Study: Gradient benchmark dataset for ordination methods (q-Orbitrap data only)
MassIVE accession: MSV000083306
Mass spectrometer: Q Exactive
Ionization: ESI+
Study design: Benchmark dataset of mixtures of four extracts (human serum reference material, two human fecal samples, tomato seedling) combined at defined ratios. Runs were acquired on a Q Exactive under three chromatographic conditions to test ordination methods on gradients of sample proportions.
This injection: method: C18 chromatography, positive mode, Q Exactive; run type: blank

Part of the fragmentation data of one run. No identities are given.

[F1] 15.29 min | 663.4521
94.1168|0.04
147.1162|0.05
251.0471|0.07
327.0782|1.00
327.1173|0.05
383.1410|0.48
439.2025|0.74
495.2662|0.98
550.7180|0.04
551.3291|0.76
607.3919|0.52
610.9602|0.04

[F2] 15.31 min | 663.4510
84.9544|0.03
91.0542|0.05
147.1172|0.04
251.0475|0.09
307.1103|0.04
327.0780|0.94
383.1400|0.59
439.2034|0.79
495.2658|1.00
515.1773|0.04
544.6389|0.03
551.1970|0.04
551.3287|0.83
576.4575|0.06
607.3895|0.43

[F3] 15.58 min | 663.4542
251.0460|0.07
308.6873|0.04
327.0779|1.00
383.1410|0.62
439.2026|0.75
455.4619|0.04
495.2660|0.98
551.3279|0.95
551.4139|0.05
607.3903|0.55
663.4525|0.15

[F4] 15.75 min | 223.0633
72.6217|0.23
91.0575|0.40
103.2453|0.29
157.1218|0.27
223.0632|1.00

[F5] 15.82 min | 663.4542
87.0277|0.04
100.0254|0.05
117.0551|0.05
157.0716|0.05
244.0816|0.05
251.0488|0.07
273.9713|0.05
327.0779|0.98
361.0303|0.05
383.1413|0.51
438.2305|0.05
439.2039|0.85
494.3565|0.05
495.2662|1.00
551.3283|0.92
607.3914|0.65
663.4472|0.13

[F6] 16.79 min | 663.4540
78.9406|0.07
193.9498|0.06
327.0782|0.64
383.1403|0.38
439.2018|0.66
495.2653|1.00
501.8282|0.07
551.3293|0.74
607.3868|0.48

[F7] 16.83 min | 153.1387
70.9421|0.08
71.9405|0.04
79.9966|0.02
88.0043|0.10
88.9525|0.03
89.0020|0.47
97.0096|0.05
98.0073|0.23
100.0144|0.08
101.0111|0.07
111.9684|0.09
112.0179|0.09
112.9668|0.03
115.9641|0.03
117.9595|0.11
118.9675|0.02
129.9789|0.05
130.9771|0.02
133.9746|0.02
135.9701|0.07
140.9755|0.04
153.1386|1.00

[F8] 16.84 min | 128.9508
76.0016|0.03
77.0013|0.08
85.0070|1.00
86.0064|0.79
94.0121|0.11
95.0116|0.07
97.0153|0.04
111.9683|0.34

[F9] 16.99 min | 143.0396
70.0129|0.16
79.0181|1.00
88.0232|0.46
97.0077|0.07
118.9674|0.05
120.0236|0.19
